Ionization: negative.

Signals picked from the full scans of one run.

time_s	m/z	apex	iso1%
1043	926.240	2.6e1	-
1044	713.186	2.9e1	-
1046	178.842	2.9e1	-
1046	182.989	2.8e1	-
1047	485.287	3.1e1	-
1048	383.710	2.3e1	-
1052	925.223	3.0e1	-
1055	926.241	2.8e1	-
1056	293.180	8.6e1	19
1061	167.879	2.6e1	-
1062	112.986	1.5e2	-
1062	452.925	4.3e1	-
1062	520.906	3.9e1	-
1062	724.869	2.8e1	-
1062	144.923	2.4e1	-
1063	384.939	5.2e1	-
1064	158.911	8.2e1	-
1064	160.911	6.7e1	-
1064	316.948	6.1e1	-
1064	169.879	2.5e1	-
1070	146.898	5.5e1	-
1073	103.922	5.8e1	-
1074	529.702	2.5e1	-
1075	654.647	3.3e1	-
1076	146.939	1.2e2	-
1076	102.950	9.4e1	-
1076	263.868	5.3e1	-
1076	218.868	4.6e1	-
1076	453.784	4.6e1	-
1076	334.802	4.5e1	-
1076	391.790	3.7e1	-
1076	572.710	3.0e1	-
1076	350.858	2.6e1	-
1077	307.856	1.1e2	-
1077	190.929	9.8e1	-
1077	570.704	6.2e1	-
1077	420.792	5.0e1	-
1077	262.861	5.0e1	-
1077	469.783	4.6e1	-
1077	395.784	4.1e1	-
1077	730.575	4.1e1	-
1077	173.873	3.9e1	-
1077	455.781	3.1e1	-
1077	728.559	2.9e1	-
1078	352.855	1.7e2	-
1078	217.859	7.8e1	-
1078	336.857	5.1e1	-
1078	658.637	3.7e1	-
1078	174.877	3.4e1	-
1078	278.854	2.8e1	-
1078	122.970	2.3e1	-
1079	496.706	6.1e1	-
1079	456.748	2.3e1	-
1080	235.929	3.0e1	-
1080	391.785	2.2e1	-
1081	423.752	2.8e1	-
1081	142.897	2.5e1	-
1081	376.759	2.4e1	-
1081	426.749	2.4e1	-
1083	143.901	3.0e1	-
1083	218.830	3.0e1	-
1083	140.900	2.9e1	-
1084	164.895	7.0e1	-
1084	395.776	2.6e1	-
1085	144.898	3.6e1	-
1085	515.630	2.4e1	-
1086	216.829	3.2e1	-
1086	215.825	2.8e1	-
1087	146.896	4.8e1	-
1087	190.887	3.7e1	-
1087	450.676	3.5e1	-
1087	453.684	2.4e1	-
1088	161.894	7.5e1	-
1088	308.787	6.6e1	-
1088	305.786	6.5e1	-
1088	158.893	6.0e1	-
1088	306.784	5.6e1	-
1088	358.724	3.1e1	-
1088	299.790	2.7e1	-
1089	160.893	8.6e1	-
1089	302.786	6.1e1	-
1089	303.791	4.4e1	-
1089	361.719	3.5e1	-
1089	359.714	3.3e1	-
1089	300.784	3.1e1	-
1090	363.716	3.1e1	-
1090	262.851	2.6e1	-
1090	145.899	2.3e1	-
1091	304.787	6.1e1	-
1091	307.787	4.9e1	-
1091	217.827	2.8e1	-
1092	357.715	2.5e1	-
1093	310.789	4.0e1	-
1096	303.787	3.9e1	-
1096	360.721	2.9e1	-
1097	146.899	4.9e1	-
1097	250.943	3.6e1	-
1098	248.941	3.7e1	-
1099	352.855	2.4e1	-
1107	250.942	4.0e1	-
1111	144.896	2.9e1	-
1115	300.789	2.8e1	-
1118	303.787	3.0e1	-
1122	246.940	3.2e1	-
1123	304.784	4.4e1	-
1125	102.949	2.2e1	-
1126	248.942	4.2e1	-
1127	304.789	3.7e1	-
1131	250.944	4.9e1	-
1131	306.781	3.1e1	-
1139	246.938	4.4e1	-
1139	304.786	3.6e1	-
1141	302.790	3.4e1	-
1141	246.941	3.3e1	-
1146	308.785	2.4e1	-
1148	302.786	3.0e1	-
1148	305.791	2.7e1	-
1152	146.902	2.6e1	-
1161	250.945	3.6e1	-
